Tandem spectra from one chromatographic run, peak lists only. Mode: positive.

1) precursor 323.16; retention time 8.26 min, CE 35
{"mz_array": [322.72, 323.64],
 "intensity_array": [1.00, 0.04]}

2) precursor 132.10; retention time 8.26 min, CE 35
{"mz_array": [131.68],
 "intensity_array": [1.00]}

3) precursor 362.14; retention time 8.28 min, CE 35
{"mz_array": [290.74, 344.05, 344.70],
 "intensity_array": [0.12, 0.57, 1.00]}

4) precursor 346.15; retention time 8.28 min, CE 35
{"mz_array": [328.55],
 "intensity_array": [1.00]}

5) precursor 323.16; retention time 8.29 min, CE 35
{"mz_array": [322.69],
 "intensity_array": [1.00]}

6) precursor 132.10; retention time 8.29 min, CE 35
{"mz_array": [127.89],
 "intensity_array": [1.00]}

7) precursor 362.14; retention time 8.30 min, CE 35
{"mz_array": [290.82, 308.69, 343.18, 344.08, 344.73],
 "intensity_array": [0.09, 0.10, 0.07, 0.16, 1.00]}

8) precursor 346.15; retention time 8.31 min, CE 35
{"mz_array": [327.71, 328.61],
 "intensity_array": [0.43, 1.00]}

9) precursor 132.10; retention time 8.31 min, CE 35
{"mz_array": [131.60, 132.59],
 "intensity_array": [1.00, 0.01]}

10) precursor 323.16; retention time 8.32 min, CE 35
{"mz_array": [322.70],
 "intensity_array": [1.00]}

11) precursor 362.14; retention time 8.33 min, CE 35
{"mz_array": [290.73, 308.16, 308.78, 326.25, 327.01, 343.99, 344.62],
 "intensity_array": [0.08, 0.09, 0.08, 0.07, 0.04, 0.24, 1.00]}

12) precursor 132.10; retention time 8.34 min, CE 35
{"mz_array": [123.09],
 "intensity_array": [1.00]}

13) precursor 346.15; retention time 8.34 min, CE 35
{"mz_array": [327.92, 328.73],
 "intensity_array": [0.58, 1.00]}

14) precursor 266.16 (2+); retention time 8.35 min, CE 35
{"mz_array": [265.85, 266.82],
 "intensity_array": [1.00, 0.01]}

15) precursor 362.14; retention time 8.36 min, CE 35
{"mz_array": [272.72, 284.70, 298.73, 338.69, 344.06, 344.69],
 "intensity_array": [0.02, 0.02, 0.03, 0.04, 0.53, 1.00]}

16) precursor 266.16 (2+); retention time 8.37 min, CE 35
{"mz_array": [265.83, 266.82],
 "intensity_array": [1.00, 0.01]}

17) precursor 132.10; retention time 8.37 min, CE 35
{"mz_array": [131.57],
 "intensity_array": [1.00]}

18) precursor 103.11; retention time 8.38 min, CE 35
{"mz_array": [102.46, 103.55],
 "intensity_array": [1.00, 0.32]}

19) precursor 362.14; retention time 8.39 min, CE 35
{"mz_array": [164.96, 326.69, 343.86, 344.61],
 "intensity_array": [0.03, 0.12, 0.13, 1.00]}

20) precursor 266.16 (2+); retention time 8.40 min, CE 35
{"mz_array": [265.83, 266.77],
 "intensity_array": [1.00, 0.01]}

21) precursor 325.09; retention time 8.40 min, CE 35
{"mz_array": [162.64, 266.79, 306.64],
 "intensity_array": [1.00, 0.02, 0.24]}

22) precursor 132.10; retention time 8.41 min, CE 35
{"mz_array": [131.59],
 "intensity_array": [1.00]}

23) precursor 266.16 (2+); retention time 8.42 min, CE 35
{"mz_array": [265.85, 266.78],
 "intensity_array": [1.00, 0.01]}

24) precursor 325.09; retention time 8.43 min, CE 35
{"mz_array": [162.60, 306.69],
 "intensity_array": [1.00, 0.13]}

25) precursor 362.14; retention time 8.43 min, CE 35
{"mz_array": [343.83, 344.67],
 "intensity_array": [0.47, 1.00]}

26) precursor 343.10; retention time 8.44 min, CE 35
{"mz_array": [162.55, 180.59, 323.93, 324.60],
 "intensity_array": [0.03, 0.06, 0.20, 1.00]}

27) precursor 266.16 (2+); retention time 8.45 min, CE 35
{"mz_array": [265.82, 266.73],
 "intensity_array": [1.00, 0.01]}

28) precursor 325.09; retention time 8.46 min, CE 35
{"mz_array": [162.60, 306.80],
 "intensity_array": [1.00, 0.14]}

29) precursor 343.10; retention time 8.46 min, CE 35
{"mz_array": [162.53, 180.66, 323.89, 324.60, 343.47],
 "intensity_array": [0.02, 0.03, 0.19, 1.00, 0.03]}

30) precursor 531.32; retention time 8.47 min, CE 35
{"mz_array": [530.86],
 "intensity_array": [1.00]}

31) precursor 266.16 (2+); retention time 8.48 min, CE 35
{"mz_array": [265.86, 266.83],
 "intensity_array": [1.00, 0.01]}

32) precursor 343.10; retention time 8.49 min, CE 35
{"mz_array": [162.60, 180.58, 306.22, 324.42],
 "intensity_array": [0.02, 0.03, 0.03, 1.00]}

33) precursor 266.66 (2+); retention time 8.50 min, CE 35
{"mz_array": [257.38, 266.32],
 "intensity_array": [0.03, 1.00]}

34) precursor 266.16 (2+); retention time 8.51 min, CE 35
{"mz_array": [265.83, 266.78],
 "intensity_array": [1.00, 0.01]}

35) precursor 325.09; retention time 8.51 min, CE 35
{"mz_array": [162.58, 306.68],
 "intensity_array": [1.00, 0.12]}

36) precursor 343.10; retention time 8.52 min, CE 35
{"mz_array": [180.53, 323.85, 324.50, 343.48],
 "intensity_array": [0.04, 0.19, 1.00, 0.03]}

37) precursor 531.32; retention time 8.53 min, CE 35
{"mz_array": [530.88],
 "intensity_array": [1.00]}

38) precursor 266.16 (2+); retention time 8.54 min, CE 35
{"mz_array": [265.83, 266.80],
 "intensity_array": [1.00, 0.01]}

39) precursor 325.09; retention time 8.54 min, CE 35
{"mz_array": [162.59, 306.77],
 "intensity_array": [1.00, 0.11]}

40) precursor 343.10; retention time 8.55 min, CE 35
{"mz_array": [180.64, 324.50],
 "intensity_array": [0.02, 1.00]}

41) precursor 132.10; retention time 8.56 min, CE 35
{"mz_array": [131.56],
 "intensity_array": [1.00]}

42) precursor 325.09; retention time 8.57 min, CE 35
{"mz_array": [162.58, 306.67],
 "intensity_array": [1.00, 0.08]}

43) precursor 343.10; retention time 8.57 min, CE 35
{"mz_array": [180.62, 324.45],
 "intensity_array": [0.03, 1.00]}

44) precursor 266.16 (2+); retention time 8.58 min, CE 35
{"mz_array": [265.80, 266.80],
 "intensity_array": [1.00, 0.01]}

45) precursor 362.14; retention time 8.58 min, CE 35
{"mz_array": [344.47],
 "intensity_array": [1.00]}

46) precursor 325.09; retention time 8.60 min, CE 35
{"mz_array": [162.62, 306.78],
 "intensity_array": [1.00, 0.15]}

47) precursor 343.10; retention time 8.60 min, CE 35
{"mz_array": [162.61, 180.65, 323.93, 324.57],
 "intensity_array": [0.03, 0.02, 0.19, 1.00]}

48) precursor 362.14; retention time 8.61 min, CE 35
{"mz_array": [344.50],
 "intensity_array": [1.00]}

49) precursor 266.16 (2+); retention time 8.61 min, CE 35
{"mz_array": [265.85, 266.74],
 "intensity_array": [1.00, 0.01]}

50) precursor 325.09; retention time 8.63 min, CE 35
{"mz_array": [162.57, 306.76],
 "intensity_array": [1.00, 0.11]}

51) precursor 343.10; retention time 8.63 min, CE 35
{"mz_array": [180.65, 322.96, 324.43],
 "intensity_array": [0.03, 0.03, 1.00]}

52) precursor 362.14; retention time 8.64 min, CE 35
{"mz_array": [179.67, 343.91, 344.63],
 "intensity_array": [0.22, 0.24, 1.00]}

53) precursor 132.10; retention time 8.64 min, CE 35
{"mz_array": [131.52],
 "intensity_array": [1.00]}

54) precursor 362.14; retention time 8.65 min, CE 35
{"mz_array": [290.71, 344.45],
 "intensity_array": [0.09, 1.00]}

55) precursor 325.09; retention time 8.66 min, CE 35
{"mz_array": [162.58, 306.73],
 "intensity_array": [1.00, 0.15]}

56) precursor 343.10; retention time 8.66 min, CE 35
{"mz_array": [180.55, 324.47],
 "intensity_array": [0.02, 1.00]}

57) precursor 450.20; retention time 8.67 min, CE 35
{"mz_array": [251.93, 252.69, 270.41, 324.51, 431.35, 432.31],
 "intensity_array": [0.04, 0.11, 1.00, 0.46, 0.07, 0.34]}

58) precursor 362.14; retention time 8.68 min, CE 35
{"mz_array": [179.71, 344.53],
 "intensity_array": [0.21, 1.00]}

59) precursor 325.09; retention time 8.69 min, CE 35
{"mz_array": [162.55, 306.78],
 "intensity_array": [1.00, 0.10]}

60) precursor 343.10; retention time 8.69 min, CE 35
{"mz_array": [180.48, 323.88, 324.55],
 "intensity_array": [0.02, 0.16, 1.00]}

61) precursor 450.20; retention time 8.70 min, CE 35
{"mz_array": [234.76, 252.46, 270.46, 324.55, 431.61, 432.39],
 "intensity_array": [0.02, 0.15, 1.00, 0.46, 0.10, 0.27]}

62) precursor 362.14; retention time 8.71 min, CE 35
{"mz_array": [344.50],
 "intensity_array": [1.00]}

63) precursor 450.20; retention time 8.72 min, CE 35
{"mz_array": [252.53, 270.48, 324.53, 431.59, 432.36],
 "intensity_array": [0.14, 1.00, 0.47, 0.08, 0.29]}

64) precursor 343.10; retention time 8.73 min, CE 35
{"mz_array": [162.58, 324.49, 325.45],
 "intensity_array": [0.02, 1.00, 0.06]}

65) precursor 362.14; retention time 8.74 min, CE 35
{"mz_array": [290.73, 343.89, 344.63],
 "intensity_array": [0.05, 0.12, 1.00]}

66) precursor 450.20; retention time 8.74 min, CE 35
{"mz_array": [252.54, 270.43, 324.56, 431.32, 432.20],
 "intensity_array": [0.15, 1.00, 0.45, 0.04, 0.35]}

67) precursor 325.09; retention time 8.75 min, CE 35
{"mz_array": [162.58, 266.95, 270.75, 306.74],
 "intensity_array": [1.00, 0.02, 0.02, 0.17]}

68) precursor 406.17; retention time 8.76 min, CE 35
{"mz_array": [226.56, 294.59, 387.29, 388.31],
 "intensity_array": [1.00, 0.21, 0.29, 0.80]}

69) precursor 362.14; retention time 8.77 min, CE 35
{"mz_array": [290.73, 326.83, 343.91, 344.54],
 "intensity_array": [0.06, 0.03, 0.14, 1.00]}

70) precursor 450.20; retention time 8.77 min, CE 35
{"mz_array": [251.88, 252.61, 270.41, 324.55, 432.13],
 "intensity_array": [0.02, 0.12, 1.00, 0.44, 0.37]}

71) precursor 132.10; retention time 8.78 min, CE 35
{"mz_array": [131.57],
 "intensity_array": [1.00]}

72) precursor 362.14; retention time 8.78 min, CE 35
{"mz_array": [248.91, 291.72, 344.97, 345.57],
 "intensity_array": [0.05, 0.06, 0.26, 1.00]}

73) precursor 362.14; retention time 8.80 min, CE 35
{"mz_array": [179.70, 248.73, 326.71, 343.97, 344.64],
 "intensity_array": [0.21, 0.15, 0.04, 0.17, 1.00]}

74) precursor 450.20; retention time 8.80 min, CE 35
{"mz_array": [252.49, 270.42, 324.53, 430.89, 432.20],
 "intensity_array": [0.15, 1.00, 0.45, 0.03, 0.34]}

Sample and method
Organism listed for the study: Solanum lycopersicum
Mass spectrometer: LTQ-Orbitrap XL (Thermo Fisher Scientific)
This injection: ecotype: Micro-Tom; tissue: fruit; organism: Solanum lycopersicum; dev stage: stage 4 fruit; cultivar: Micro-Tom
Study: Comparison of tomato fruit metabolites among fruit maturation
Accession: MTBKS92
